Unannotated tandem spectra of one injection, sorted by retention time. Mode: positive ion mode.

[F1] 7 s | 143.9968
mz_array = np.array([122.0192, 121.9661, 120.9808, 120.0235, 102.9700, 102.9481, 97.0075, 84.9597, 84.9377, 56.9651])
intensity_array = np.array([351, 59, 22, 412, 148, 27, 117, 999, 21, 20])

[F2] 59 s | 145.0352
mz_array = np.array([122.0192, 121.9660, 97.0076, 84.9598])
intensity_array = np.array([999, 127, 85, 198])

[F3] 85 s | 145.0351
mz_array = np.array([122.0191, 121.9664, 102.9702, 97.0075, 84.9597])
intensity_array = np.array([999, 109, 23, 67, 189])

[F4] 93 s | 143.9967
mz_array = np.array([122.0191, 121.9660, 120.9810, 120.0235, 102.9702, 102.0129, 97.0075, 84.9597])
intensity_array = np.array([528, 53, 30, 525, 161, 56, 166, 999])

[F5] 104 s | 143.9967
mz_array = np.array([122.0191, 121.9660, 120.0235, 102.9702, 102.0128, 97.0073, 84.9597, 60.9868])
intensity_array = np.array([525, 52, 449, 166, 31, 169, 999, 24])

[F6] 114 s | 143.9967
mz_array = np.array([122.0191, 121.9659, 120.9803, 120.0234, 102.9701, 102.0129, 97.0076, 84.9597, 78.9971])
intensity_array = np.array([550, 99, 48, 539, 133, 28, 182, 999, 27])

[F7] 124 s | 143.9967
mz_array = np.array([122.0191, 121.9657, 120.9812, 120.0235, 102.9702, 102.0131, 97.0076, 84.9597, 78.9973, 60.9870])
intensity_array = np.array([632, 117, 25, 684, 151, 78, 203, 999, 52, 23])

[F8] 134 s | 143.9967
mz_array = np.array([122.0190, 121.9663, 121.0273, 120.0235, 102.9701, 102.0130, 97.0075, 84.9597, 78.9972, 62.9293, 60.9868])
intensity_array = np.array([695, 151, 24, 659, 174, 93, 277, 999, 66, 24, 35])

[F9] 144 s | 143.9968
mz_array = np.array([122.0191, 121.9659, 121.0273, 120.9806, 120.0234, 104.0084, 102.9704, 102.0129, 97.0075, 84.9597, 78.9969, 60.9868, 60.9580])
intensity_array = np.array([891, 200, 22, 58, 971, 25, 135, 99, 310, 999, 66, 26, 27])

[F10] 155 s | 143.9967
mz_array = np.array([122.0191, 121.9660, 121.0271, 120.9803, 120.0235, 102.9702, 102.0127, 97.0075, 84.9597, 79.0177, 78.9970, 62.9293, 60.9868, 60.9579])
intensity_array = np.array([925, 253, 30, 75, 999, 205, 91, 348, 974, 30, 93, 64, 40, 75])

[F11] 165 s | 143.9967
mz_array = np.array([122.0190, 121.9660, 120.9809, 120.0234, 103.9556, 102.9699, 102.0130, 97.0075, 84.9597, 78.9970, 62.9294, 60.9868, 60.9582])
intensity_array = np.array([999, 269, 63, 871, 26, 166, 72, 369, 857, 35, 38, 32, 28])

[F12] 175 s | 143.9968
mz_array = np.array([122.0191, 121.9661, 120.0235, 103.9555, 102.9701, 102.0129, 97.0075, 84.9597, 78.9972, 62.9294, 60.9868, 60.9580])
intensity_array = np.array([999, 292, 804, 27, 117, 86, 311, 835, 65, 58, 35, 28])

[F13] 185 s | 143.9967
mz_array = np.array([122.0191, 121.9660, 120.9808, 120.0235, 104.0087, 103.9556, 102.9703, 102.0128, 97.0075, 84.9597, 79.0179, 78.9971, 60.9869, 60.9580])
intensity_array = np.array([999, 339, 23, 854, 33, 68, 127, 81, 377, 858, 64, 86, 24, 71])

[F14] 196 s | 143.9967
mz_array = np.array([122.0191, 121.9660, 120.0234, 104.0089, 103.9551, 102.9702, 102.0128, 97.0076, 84.9597, 79.0180, 78.9972, 62.9295, 60.9870, 60.9580])
intensity_array = np.array([999, 296, 795, 26, 33, 99, 63, 269, 814, 66, 40, 59, 23, 61])

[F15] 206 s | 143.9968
mz_array = np.array([122.0191, 121.9661, 120.9803, 120.0234, 103.9552, 102.9703, 102.0128, 97.0075, 84.9597, 79.0180, 78.9970, 62.9294, 60.9579])
intensity_array = np.array([999, 339, 20, 768, 25, 91, 79, 267, 701, 28, 75, 38, 40])

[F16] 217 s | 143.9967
mz_array = np.array([122.0191, 121.9661, 120.9651, 120.0235, 103.9556, 102.9702, 102.0129, 97.0075, 84.9597, 78.9972, 62.9294, 60.9869, 60.9581])
intensity_array = np.array([999, 367, 28, 682, 67, 149, 74, 255, 783, 75, 86, 34, 89])

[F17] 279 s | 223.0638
mz_array = np.array([223.0632, 209.0117, 180.1759, 169.1174, 99.9946, 70.9411])
intensity_array = np.array([999, 282, 245, 251, 248, 264])

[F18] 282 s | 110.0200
mz_array = np.array([96.0093, 93.0443, 87.0040, 77.9990, 72.9376, 69.0448, 67.0544])
intensity_array = np.array([94, 24, 999, 86, 26, 38, 39])

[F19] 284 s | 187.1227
mz_array = np.array([187.1226, 182.8741, 91.0919, 88.0214])
intensity_array = np.array([999, 41, 35, 215])

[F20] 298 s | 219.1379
mz_array = np.array([219.1351, 205.1230, 176.1434, 163.0752, 154.9738, 107.0846, 92.8845, 80.0178, 68.0097])
intensity_array = np.array([999, 156, 114, 114, 85, 81, 73, 83, 70])

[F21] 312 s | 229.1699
mz_array = np.array([229.1694, 135.3116, 71.8663])
intensity_array = np.array([999, 55, 57])

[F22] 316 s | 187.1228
mz_array = np.array([187.1227, 122.9641, 106.1047, 88.0217])
intensity_array = np.array([999, 81, 39, 196])

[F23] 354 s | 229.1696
mz_array = np.array([229.1697, 182.7903])
intensity_array = np.array([999, 39])

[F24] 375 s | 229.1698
mz_array = np.array([229.1697, 178.8014, 173.0288, 151.8968, 149.0652, 118.1584, 103.8632, 101.1176, 71.1033])
intensity_array = np.array([999, 31, 31, 32, 33, 30, 31, 36, 31])

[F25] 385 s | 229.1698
mz_array = np.array([229.1699, 60.9229, 52.0210])
intensity_array = np.array([999, 27, 24])

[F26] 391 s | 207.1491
mz_array = np.array([207.1495, 165.1144, 149.0594, 148.1118, 143.9965, 133.9749, 125.9858, 120.9805, 115.9638, 102.9701, 93.8687, 84.9597])
intensity_array = np.array([303, 26, 82, 29, 265, 28, 157, 43, 216, 136, 20, 999])

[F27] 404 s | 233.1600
mz_array = np.array([187.0379, 174.1278, 148.1119, 146.9696, 107.9422, 91.0704])
intensity_array = np.array([393, 999, 885, 402, 485, 441])

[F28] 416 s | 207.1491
mz_array = np.array([207.1490, 150.1279, 149.0595, 148.1118, 143.9965, 134.0193, 133.9746, 125.9862, 115.9638, 102.9702, 98.0846, 84.9597, 56.9650])
intensity_array = np.array([714, 39, 45, 242, 281, 35, 153, 177, 455, 68, 32, 999, 29])

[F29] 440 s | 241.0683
mz_array = np.array([181.0465, 142.0390])
intensity_array = np.array([999, 574])

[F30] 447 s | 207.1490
mz_array = np.array([207.1490, 192.1992, 184.0012, 178.1792, 165.1129, 149.0604, 148.1119, 143.9966, 133.9746, 125.9865, 122.0960, 115.9641, 102.9703, 84.9598])
intensity_array = np.array([790, 40, 60, 36, 39, 54, 157, 156, 231, 73, 40, 999, 46, 639])

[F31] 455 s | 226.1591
mz_array = np.array([226.1591, 90.9765, 67.9782])
intensity_array = np.array([999, 764, 55])

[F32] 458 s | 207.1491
mz_array = np.array([207.1491, 190.1573, 184.0016, 165.9910, 165.1140, 148.1116, 148.0871, 143.9969, 133.9743, 125.9861, 115.9639, 106.0653, 102.9700, 84.9598])
intensity_array = np.array([740, 37, 40, 40, 45, 205, 38, 66, 205, 37, 999, 32, 37, 387])

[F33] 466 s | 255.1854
mz_array = np.array([255.1852, 112.0042, 92.1892, 63.6835, 63.5714, 54.2585, 52.6230])
intensity_array = np.array([999, 62, 68, 67, 65, 57, 52])

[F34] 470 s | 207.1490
mz_array = np.array([207.1493, 184.0015, 165.9908, 165.1130, 149.0593, 148.1120, 143.9969, 133.9745, 125.9861, 116.9721, 115.9641, 102.9703, 84.9597, 80.9482])
intensity_array = np.array([806, 51, 54, 48, 69, 230, 62, 247, 69, 38, 999, 35, 350, 50])

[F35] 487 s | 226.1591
mz_array = np.array([226.1590, 201.2369, 174.9745, 91.0542, 90.9766, 79.8888])
intensity_array = np.array([999, 41, 42, 43, 384, 44])

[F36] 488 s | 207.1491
mz_array = np.array([207.1491, 184.0017, 165.9906, 165.1129, 162.1279, 149.0603, 148.1122, 148.0870, 133.9745, 122.0964, 115.9640, 102.9703, 84.9596, 80.9477])
intensity_array = np.array([712, 101, 45, 26, 30, 22, 151, 24, 226, 37, 999, 23, 153, 27])

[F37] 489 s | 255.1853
mz_array = np.array([255.1856, 175.1861, 87.9770, 57.0700])
intensity_array = np.array([999, 55, 46, 47])

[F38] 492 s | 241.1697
mz_array = np.array([241.1696, 144.1545])
intensity_array = np.array([999, 33])

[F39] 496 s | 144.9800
mz_array = np.array([144.9819, 121.9661, 120.9648, 103.9556, 62.9294])
intensity_array = np.array([36, 999, 21, 160, 214])

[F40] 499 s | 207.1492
mz_array = np.array([207.1493, 184.0016, 166.0965, 165.9905, 162.1276, 149.0596, 148.1117, 133.9744, 122.0964, 115.9640, 108.0808, 106.0648, 84.9597, 80.9477])
intensity_array = np.array([627, 80, 25, 81, 22, 32, 193, 266, 24, 999, 29, 27, 65, 26])

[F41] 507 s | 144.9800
mz_array = np.array([144.9819, 121.9661, 120.9648, 103.9556, 62.9294])
intensity_array = np.array([35, 999, 22, 120, 185])

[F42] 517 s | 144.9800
mz_array = np.array([144.9821, 121.9661, 103.9556, 62.9294])
intensity_array = np.array([41, 999, 125, 195])

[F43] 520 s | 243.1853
mz_array = np.array([243.1854, 184.8888, 75.9858])
intensity_array = np.array([999, 44, 22])

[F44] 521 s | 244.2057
mz_array = np.array([244.2077, 182.1681, 73.0758, 64.9740])
intensity_array = np.array([999, 79, 72, 77])

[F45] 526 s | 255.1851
mz_array = np.array([255.1853, 238.0143, 208.8832, 123.9009, 109.1205, 99.9745, 71.0525, 61.9999, 57.9209])
intensity_array = np.array([999, 28, 33, 26, 31, 34, 28, 22, 20])

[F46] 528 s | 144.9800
mz_array = np.array([144.9820, 121.9661, 103.9555, 62.9294])
intensity_array = np.array([38, 999, 142, 188])

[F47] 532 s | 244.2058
mz_array = np.array([244.2082, 184.8895, 80.0103])
intensity_array = np.array([999, 102, 49])

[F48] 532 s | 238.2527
mz_array = np.array([238.2530, 131.9744, 111.1439, 87.9770])
intensity_array = np.array([999, 100, 81, 644])

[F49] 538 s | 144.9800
mz_array = np.array([144.9818, 121.9660, 120.9647, 103.9554, 62.9294])
intensity_array = np.array([38, 999, 44, 139, 207])

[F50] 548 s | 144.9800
mz_array = np.array([144.9820, 121.9661, 120.9648, 103.9555, 62.9294])
intensity_array = np.array([24, 999, 25, 148, 201])

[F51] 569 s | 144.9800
mz_array = np.array([144.9820, 121.9660, 120.9645, 103.9555, 62.9294])
intensity_array = np.array([44, 999, 23, 144, 221])

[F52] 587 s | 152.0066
mz_array = np.array([115.9642, 111.0205, 110.9651, 110.0601, 100.0139, 98.0072, 97.0095, 89.0019, 88.0043, 74.9622, 70.9581])
intensity_array = np.array([130, 78, 68, 65, 129, 70, 516, 147, 999, 61, 68])

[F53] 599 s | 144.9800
mz_array = np.array([144.9820, 121.9660, 103.9554, 62.9294])
intensity_array = np.array([21, 999, 134, 156])

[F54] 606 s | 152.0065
mz_array = np.array([133.9744, 115.9646, 111.0201, 100.0141, 97.0097, 89.8827, 89.0022, 88.0042, 78.9992])
intensity_array = np.array([128, 289, 64, 281, 552, 54, 290, 999, 114])

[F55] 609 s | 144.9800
mz_array = np.array([144.9825, 121.9661, 103.9555, 62.9294])
intensity_array = np.array([37, 999, 133, 209])

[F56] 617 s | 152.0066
mz_array = np.array([115.9643, 100.0144, 97.0096, 89.0019, 88.0041])
intensity_array = np.array([206, 161, 486, 148, 999])

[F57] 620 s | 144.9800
mz_array = np.array([144.9818, 121.9660, 103.9554, 62.9294])
intensity_array = np.array([27, 999, 117, 179])

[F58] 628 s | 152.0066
mz_array = np.array([115.9641, 97.0094, 88.0044, 80.0678, 80.0556])
intensity_array = np.array([137, 228, 999, 95, 88])

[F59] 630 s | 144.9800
mz_array = np.array([144.9821, 121.9660, 103.9555, 62.9293])
intensity_array = np.array([28, 999, 139, 212])

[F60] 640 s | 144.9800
mz_array = np.array([144.9822, 121.9660, 120.9640, 103.9554, 62.9294])
intensity_array = np.array([28, 999, 20, 115, 177])

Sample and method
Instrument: Q Exactive
Sample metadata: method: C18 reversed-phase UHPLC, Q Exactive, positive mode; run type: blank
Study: SEED - Rat Cecum
Keywords: SEED, CMI, rat, cecum
